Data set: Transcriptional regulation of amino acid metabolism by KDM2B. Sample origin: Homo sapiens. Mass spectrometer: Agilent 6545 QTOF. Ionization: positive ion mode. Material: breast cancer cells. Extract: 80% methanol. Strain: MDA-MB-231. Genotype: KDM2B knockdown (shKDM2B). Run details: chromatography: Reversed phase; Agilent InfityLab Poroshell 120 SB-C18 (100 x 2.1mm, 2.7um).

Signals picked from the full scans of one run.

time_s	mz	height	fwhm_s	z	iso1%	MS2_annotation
108	193.0340	2.7e6	6	-	-	Citric acid, C6H8O7 [M+H]+
108	129.0181	2.4e6	6	-	-
109	508.0022	2.0e6	21	1	14
111	249.0898	4.1e6	4	-	-
111	171.1488	4.0e6	39	1	9
112	123.0553	8.0e7	4	1	6
112	470.1436	1.8e7	6	1	17
113	170.0808	1.1e8	4	1	9
113	152.0705	4.8e6	3	1	8
115	328.1054	1.7e6	6	1	12
115	174.1596	5.4e6	6	-	-
115	156.0765	3.0e6	3	-	-	C6H10N3O2+
116	274.0911	3.3e6	8	1	12	C11H16NO7+
117	147.1125	3.1e6	3	-	-
117	203.1019	4.4e6	5	-	-	C8H15N2O4+
118	130.0498	3.7e8	6	1	5
118	259.0920	6.1e7	5	1	11
118	152.0316	3.3e7	6	1	6
118	281.0737	1.7e7	5	1	10
118	84.0450	1.6e7	6	1	5
118	102.0551	2.0e6	36	-	-
120	424.1018	4.5e6	10	1	16
121	162.0756	2.8e6	6	-	-	C6H12NO4+
122	312.0672	3.0e6	4	1	10
125	307.0829	1.2e8	6	2	27
125	613.1604	4.2e7	5	1	25
125	190.0709	2.7e7	6	1	8
125	308.0812	1.0e7	6	2	22
125	212.0527	8.7e6	6	1	8
125	401.1160	4.3e6	5	1	14
125	172.0599	2.4e6	6	-	-
125	635.1402	2.3e6	6	1	24
126	118.1226	1.9e6	3	-	-
126	230.1859	7.8e6	5	1	13
126	113.0347	6.4e6	6	-	-
126	245.0761	5.8e6	5	1	10
126	235.1285	3.0e6	8	1	11
128	219.1335	1.5e7	4	1	10	C9H19N2O4+
129	210.0426	1.7e6	6	1	7	C6H12NO5S+
130	322.0766	1.1e7	6	1	12	C11H16NO10+
130	344.0582	1.7e6	5	1	11
130	303.1843	1.6e6	8	1	11
135	320.0905	2.2e6	5	1	13
136	260.1960	1.0e7	4	1	12	C12H26N3O3+
136	204.0628	9.6e6	6	1	11
136	91.0546	3.1e6	6	1	7
136	182.0807	3.5e8	6	1	10
136	165.0547	3.3e7	6	1	10
136	136.0756	3.0e7	6	1	8	C8H10NO+
136	363.1547	1.7e7	4	1	19	C18H23N2O6+
136	123.0441	1.1e7	6	1	7
136	119.0492	5.0e6	5	-	-
136	147.0438	4.6e6	6	1	10	C9H7O2+
136	95.0495	2.7e6	6	1	6
138	385.1275	6.5e6	5	1	14	S-adenosylhomocysteine, C14H20N6O5S [M+H]+
138	401.1234	5.3e6	4	1	15
138	201.0651	3.2e6	4	2	18
138	193.0675	2.8e6	5	2	18
138	383.1124	1.8e6	4	1	15
138	296.0725	4.4e6	5	1	8
138	344.1331	2.3e6	9	1	17
140	338.1010	8.3e6	5	1	11	C11H20N3O7S+
140	322.1061	3.3e6	4	1	13
141	388.1088	4.1e6	5	2	28
142	132.0653	4.1e6	5	-	-
143	156.1380	2.2e6	5	1	10
153	132.1018	7.6e8	5	1	6
153	86.0969	1.4e8	5	1	6
153	263.1955	8.1e6	5	1	11	C12H27N2O4+
153	154.0833	6.8e6	5	1	6
156	218.1385	1.9e7	5	1	11
159	198.0871	1.1e7	3	1	8
161	268.1034	1.2e7	4	1	10
163	132.1018	8.2e8	5	1	6
163	263.1955	8.2e6	5	1	12	C12H27N2O4+
163	154.0834	5.4e6	5	1	7
164	86.0969	8.6e7	5	1	7
166	380.1112	1.2e7	4	1	14
174	146.0810	2.9e6	6	1	6
174	322.1062	2.7e6	5	1	12
175	86.0605	2.6e6	4	-	-
176	284.0984	5.7e6	5	1	11
177	137.0457	3.4e7	5	1	6
177	269.0875	3.4e7	5	1	11	C10H12N4O5 [M+H]+
177	314.1455	4.0e6	6	1	13
177	537.1672	2.7e6	4	1	23
177	291.0690	2.0e6	6	1	10
181	294.1544	6.7e6	16	1	14
189	261.1438	2.2e6	4	-	-
189	194.0480	2.0e6	5	1	6	C6H12NO4S+
196	203.1390	4.2e6	4	1	9	C9H19N2O3+
204	350.1008	2.1e6	4	1	12
213	162.0580	3.1e6	4	-	-
213	180.0685	2.1e6	4	-	-
221	160.0756	2.0e6	4	1	10
225	181.9868	1.7e6	220	-	-
235	147.0915	2.4e6	4	1	9
238	188.0678	4.5e6	5	1	10
239	166.0862	8.2e8	4	1	10
239	120.0809	2.1e8	4	1	9	C8H10N+
239	331.1642	2.0e7	4	1	20	C18H23N2O4+
239	103.0546	2.0e7	4	1	9
239	149.0596	4.3e6	4	1	10
239	131.0491	4.2e6	5	-	-
239	107.0493	3.0e6	5	1	7
239	95.0495	2.2e6	5	-	-
239	237.0862	1.7e6	4	1	12	Formylkynurenine, C11H12N2O4 [M+H]+
248	232.1537	1.9e6	4	1	11	CAR 4:0, C11H21NO4 [M+H]+
249	263.0958	2.0e6	4	1	12
252	328.1380	4.3e6	8	1	16
256	219.1335	2.8e6	4	1	9
257	232.1538	4.6e7	4	1	12	C11H22NO4+
257	246.1442	2.2e6	5	-	-
257	281.1486	1.6e6	4	1	16	Val-Tyr, C14H20N2O4 [M+H]+
268	237.1229	4.0e6	4	1	12	C12H17N2O3+
269	203.1386	9.2e6	4	1	10
271	220.1176	1.6e8	4	1	10
271	265.1748	5.1e6	4	1	10
271	242.0995	2.3e6	5	1	9
271	246.1137	2.3e6	6	-	-
271	202.1071	2.0e6	4	-	-	C9H16NO4+
272	291.1716	3.2e6	6	1	15
273	100.0759	1.8e6	116	-	-
276	233.1492	2.5e6	4	-	-	C10H21N2O4+
278	247.1282	3.6e6	4	1	10
279	195.1222	2.8e6	4	1	8
279	261.1439	6.1e6	5	1	11
300	152.1278	2.5e6	5	-	-
304	253.1175	1.9e6	4	1	14	C12H17N2O4+
312	205.0967	1.8e8	5	1	12
312	188.0702	6.0e7	5	1	12
313	409.1869	1.1e7	3	1	24	C22H25N4O4+
313	146.1172	5.4e6	4	1	8	C7H16NO2+
320	237.1227	1.8e6	4	1	13	C12H17N2O3+
324	208.0632	5.0e6	4	1	7
324	222.0788	2.3e6	4	1	8	C8H16NO4S+
324	144.0655	2.1e6	4	-	-
324	253.1213	2.1e6	4	1	9
326	298.0962	2.2e7	4	1	12	5'-methylthioadenosine, C11H15N5O3S [M+H]+
326	267.1337	1.8e6	4	-	-	H-Thr-Phe-OH, C13H18N2O4 [M+H]+
326	314.0914	5.0e6	4	1	11
326	296.0806	1.9e6	5	1	10
329	135.1014	2.1e6	4	-	-
331	295.1285	3.7e6	4	-	-
334	256.1745	1.8e6	4	1	10
334	239.1485	1.7e6	4	1	10
338	160.0425	1.9e6	5	1	6
340	246.1693	4.4e6	4	1	12
344	231.1698	5.3e6	4	1	12	C11H23N2O3+
352	180.1016	3.5e6	4	1	10
354	132.1018	6.0e6	6	-	-
354	97.0651	4.3e6	6	1	8
354	115.0754	5.5e7	6	1	7
356	163.9763	5.9e6	362	-	-
357	261.1439	1.7e6	4	-	-	gamma-Glutamylleucine, C11H20N2O5 [M+H]+
361	114.0915	9.7e6	5	-	-	C6H12NO+
361	196.0027	6.0e6	356	1	4
362	180.0653	4.3e6	4	1	10
362	105.0337	1.8e6	4	1	7
366	335.1051	6.4e6	4	1	18
377	442.1468	5.6e6	4	1	20	folic acid, C19H19N7O6 [M+H]+
379	300.2013	2.4e6	14	1	12	C12H26O7 [M+NH4]+
382	454.2476	4.4e6	4	2	49
384	234.1332	5.3e7	4	1	11
384	305.1873	3.9e6	4	1	14
384	260.1293	2.8e6	4	-	-
384	279.1905	2.8e6	4	1	12
387	409.2079	1.7e6	4	1	20
392	265.1539	4.3e6	4	1	15
401	194.0807	9.5e6	4	1	11	C10H11NO3 [M+H]+
401	239.1383	4.6e6	4	1	13	C12H19N2O3+
402	442.5923	2.2e6	4	3	67
411	245.1853	2.8e6	4	1	13
414	344.2270	5.7e6	7	1	15	C14H30O8 [M+NH4]+
415	329.1494	6.0e6	4	1	19
418	219.1125	1.8e6	4	-	-
419	149.1172	2.7e6	6	1	8
421	113.0963	4.0e6	8	-	-	C7H13O+
436	245.1859	7.8e6	4	1	14
446	388.2541	9.3e6	4	1	17	C16H34O9 [M+NH4]+
455	950.2905	3.4e6	5	1	9
455	950.4919	3.1e6	5	1	5
455	950.0893	2.7e6	5	1	25
455	792.0756	2.4e6	4	1	3
455	950.6918	2.1e6	5	1	4
455	791.9066	1.9e6	4	3	123
455	679.0657	1.7e6	4	-	-
455	792.4087	1.6e6	4	-	-
460	953.2916	3.3e6	4	-	-
460	953.0902	3.3e6	4	1	15
460	794.4119	2.9e6	4	-	-
460	952.8936	2.6e6	4	-	-
460	953.4928	2.3e6	5	-	-
460	681.0674	2.0e6	4	-	-
460	794.7459	1.9e6	4	-	-
460	681.2108	1.6e6	4	-	-
461	794.2421	2.0e6	4	3	132
466	565.7985	5.4e6	5	2	40
466	566.1748	4.1e6	4	-	-
466	1130.8382	3.4e6	5	1	16
466	565.6736	2.5e6	4	-	-
466	904.4709	1.9e6	6	-	-
466	646.6254	6.7e6	5	-	-
466	565.9236	5.8e6	5	-	-
466	904.8732	5.5e6	5	1	10
466	646.7696	5.4e6	5	-	-
466	566.0495	5.4e6	5	-	-
466	646.4829	5.2e6	5	1	4
466	905.0732	5.2e6	6	1	4
466	754.2295	5.0e6	5	1	3
466	904.6708	4.6e6	5	1	21
466	646.9130	4.2e6	5	-	-
466	754.0627	3.9e6	5	3	107
466	905.2749	3.4e6	6	-	-
466	677.4941	3.2e6	4	-	-
466	754.5636	3.0e6	5	-	-
466	790.0750	2.8e6	4	3	126
466	1130.5889	2.8e6	6	2	104
466	593.0587	2.7e6	4	-	-
466	646.3397	2.7e6	5	1	19
466	592.9332	2.7e6	4	-	-
466	677.3503	2.3e6	5	1	8
466	592.8065	2.3e6	5	2	49
466	647.0544	2.1e6	5	-	-
466	593.1832	2.0e6	4	-	-
466	905.4752	1.9e6	5	-	-
466	1131.3430	1.9e6	5	1	5
466	753.8955	1.9e6	5	1	61
467	948.0879	4.6e6	5	1	9
467	948.2877	3.8e6	5	1	5
467	790.2413	3.7e6	5	3	77
467	677.6371	3.2e6	4	-	-
467	947.8876	3.1e6	5	1	24
467	948.4873	2.9e6	5	-	-
467	677.7794	2.1e6	4	-	-
470	335.1054	1.1e8	5	1	18	Penicillin G, C16H18N2O4S [M+H]+
474	432.2807	1.0e7	4	1	19
478	620.0360	4.9e6	4	3	111
480	279.1699	9.7e6	4	1	17	C15H23N2O3+
481	204.1361	8.1e6	5	2	22
481	407.2643	5.9e6	4	1	23
487	394.1783	1.6e6	4	1	20
492	111.1169	1.7e7	5	1	9	C8H15+
492	129.1274	2.5e6	5	-	-
492	192.1956	2.0e6	5	1	10
498	476.3066	6.7e6	4	1	23
507	393.1729	1.1e8	4	1	19
519	520.3334	4.8e6	4	1	23	undecaethylene glycol, C22H46O12 [M+NH4]+
519	185.1643	3.7e6	11	1	11
524	381.1002	5.1e6	5	2	34
530	335.1050	2.0e6	5	1	17	Penicillin G, C16H18N2O4S [M+H]+
530	160.0425	1.9e6	5	1	7
530	380.1635	1.8e6	5	1	19
537	185.1643	3.6e6	9	1	11
539	564.3593	2.9e6	4	1	27	dodecaethylene glycol, C24H50O13 [M+NH4]+
541	163.1326	1.2e7	4	1	9
541	180.1589	4.8e6	4	1	9
541	208.1906	2.7e6	4	1	11
541	117.0911	2.5e6	4	-	-
546	291.1158	1.7e6	4	1	15
550	145.1222	2.8e7	6	1	9
550	234.1866	2.7e6	6	1	12
550	167.1038	2.4e6	5	1	9
551	109.1014	1.5e8	6	1	9
551	127.1117	3.2e7	6	1	10	C8H15O+
551	162.1487	3.3e6	6	-	-	C8H20NO2+
556	444.2813	2.1e6	5	1	23	C20H38N5O6+
556	702.6218	1.7e6	6	2	49
558	381.1108	4.7e6	6	1	17
563	199.1803	3.9e6	7	1	11	C11H23N2O+
567	353.1165	3.6e7	5	1	18
570	309.1261	3.7e7	6	1	16
570	702.6974	2.3e6	4	3	116
574	163.1326	5.5e6	5	1	8
574	208.1903	1.7e6	5	1	10
575	218.2111	3.3e6	5	1	13	C12H28NO2+
576	381.1109	1.8e6	5	1	18
577	353.1165	5.0e7	5	1	18
580	254.1017	1.8e6	5	1	13
583	199.1802	2.2e7	6	1	12
587	191.1271	2.2e6	5	1	9	C9H19O4+
590	292.2013	2.1e6	4	1	17
590	337.2592	1.9e6	4	1	18
593	335.1051	5.3e6	5	1	16	C16H19N2O4S+
594	572.3139	3.3e6	4	1	25	C22H46N5O12+
596	206.1382	1.7e6	6	1	8
597	355.0629	5.1e7	6	1	21
604	199.1803	9.1e6	8	1	12	C11H23N2O+
610	456.1267	5.8e7	4	1	24
610	130.1226	1.8e6	3	1	6
618	169.1334	6.9e6	10	-	-
618	111.1169	1.7e6	5	-	-
626	456.1241	2.2e6	5	1	22
633	771.4358	2.5e6	4	2	89
645	216.1590	1.9e6	5	1	12
649	367.1317	5.8e6	5	1	18
650	175.0897	3.0e6	30	1	7
650	159.1125	1.7e6	450	1	8	C7H15N2O2+
652	187.1260	1.7e6	35	1	10
653	88.0761	6.9e6	539	-	-
657	456.1267	6.9e7	5	1	24
657	478.1064	1.7e6	4	1	24
657	335.1053	1.1e7	5	1	17	Penicillin G, C16H18N2O4S [M+H]+
657	380.1637	6.2e6	5	1	20	C18H26N3O4S+
657	160.0426	5.8e6	5	1	7
657	352.1321	2.6e6	5	1	18	Penicillin G, C16H18N2O4S [M+NH4]+
658	679.4365	2.2e6	5	1	35
659	236.0735	1.9e6	6	1	12
664	367.1315	6.6e6	5	1	18
672	213.1959	5.5e6	5	1	14
682	367.1314	3.1e6	4	1	17
686	679.4364	1.8e7	5	1	38
686	340.2219	8.3e6	5	2	35
686	161.1534	3.4e6	5	1	10	C9H21O2+
686	143.1429	2.5e6	5	1	10
688	223.1435	2.7e6	6	1	11
692	213.1958	1.8e6	4	-	-
704	133.1010	6.0e6	94	1	11	C10H13+
707	300.2767	5.9e6	5	2	39
714	230.1747	1.1e7	4	1	12	C12H24NO3+
714	212.1641	4.9e6	4	1	13
714	275.2321	4.5e6	4	1	15
719	295.1645	1.9e6	5	1	15
720	482.2351	2.0e6	5	1	27
723	163.1113	1.8e7	5	1	13
724	246.2425	3.0e6	5	1	16
726	227.2111	3.9e6	6	1	13	C13H27N2O+
733	216.1952	4.6e6	4	1	12	C12H26NO2+
734	227.2110	5.9e6	5	1	14	C13H27N2O+
734	191.1635	1.9e6	5	-	-
735	241.2266	3.7e6	5	1	15
738	223.0961	5.9e6	4	1	12
738	177.0540	4.4e6	4	1	11	C10H9O3+
738	268.1532	2.5e6	4	1	14
739	251.1270	3.1e6	4	1	15
747	240.1585	1.9e6	4	-	-
751	232.1899	2.0e6	6	1	13	C12H26NO3+
753	235.1320	1.9e6	8	-	-
754	270.1688	2.1e6	5	1	14
755	241.2273	1.5e7	6	1	15
756	307.0961	1.9e6	5	1	21	C19H15O4+
759	268.1541	6.2e6	5	1	15
759	296.1846	2.1e6	5	1	19	C16H26NO4+
764	837.5310	2.6e7	5	1	45
764	419.2686	1.6e7	5	2	47
765	272.1849	2.0e6	5	1	16
765	255.1583	1.7e6	5	1	14
768	158.1535	6.6e7	5	1	9
768	203.2111	2.5e6	5	1	12	C11H27N2O+
771	179.1062	4.1e6	5	-	-
773	244.1905	1.5e8	5	1	15
773	226.1801	5.9e7	5	1	15	C13H24NO2+
773	289.2481	3.5e7	5	1	16
773	258.2053	7.9e6	5	1	15
773	266.1717	4.3e6	4	1	15	C13H25NNaO3+
773	198.1850	3.3e6	5	-	-	C12H24NO+
773	487.3737	2.7e6	3	1	31
773	240.1949	2.1e6	5	-	-	C14H26NO2+
773	273.2049	1.8e6	5	1	16
773	180.1742	1.7e6	5	-	-
778	412.2615	2.3e6	5	2	50
780	419.2687	2.0e8	6	2	45
780	441.7967	3.8e6	6	2	51
781	837.5316	9.9e7	4	1	45
781	430.2588	3.4e6	6	2	57
784	228.1953	1.1e7	6	1	15
784	273.2527	1.8e6	5	1	18
785	225.1478	2.9e6	4	-	-
786	279.0927	1.8e6	4	1	19
786	241.2268	3.6e6	6	1	14
789	451.3267	1.7e7	7	1	29
790	393.2854	2.7e8	6	1	23
790	376.2590	1.3e8	5	1	21
790	421.3162	8.7e7	6	1	25
790	768.5388	3.3e7	4	1	50
790	449.3475	7.7e6	6	1	25
790	408.2853	7.1e6	5	1	22
790	751.5091	4.9e6	3	1	46
790	796.5682	4.4e6	4	1	51
790	398.2400	2.7e6	6	1	21
790	1143.7902	1.8e6	3	1	66
790	477.3783	1.6e6	6	1	37
791	419.3014	2.8e6	5	1	25
791	463.3274	2.7e6	6	1	23
796	241.2269	3.2e6	6	1	15
802	427.2667	1.6e6	4	2	44
803	223.0628	1.6e6	26	-	-
807	211.1797	2.9e6	6	1	13
819	311.1845	1.2e7	5	1	20
819	356.2429	3.0e6	5	1	20
820	411.2708	4.5e6	5	2	49
821	88.1126	3.7e6	4	-	-
824	211.1797	4.1e6	7	1	13	C12H23N2O+
824	258.2059	1.8e6	4	1	17
829	274.2730	1.0e7	5	1	18
829	295.1897	4.4e6	4	1	18
829	191.1423	2.0e6	4	1	15
830	463.2938	3.4e6	4	2	54
831	88.0761	3.9e6	15	-	-
833	528.6666	3.3e6	4	3	86
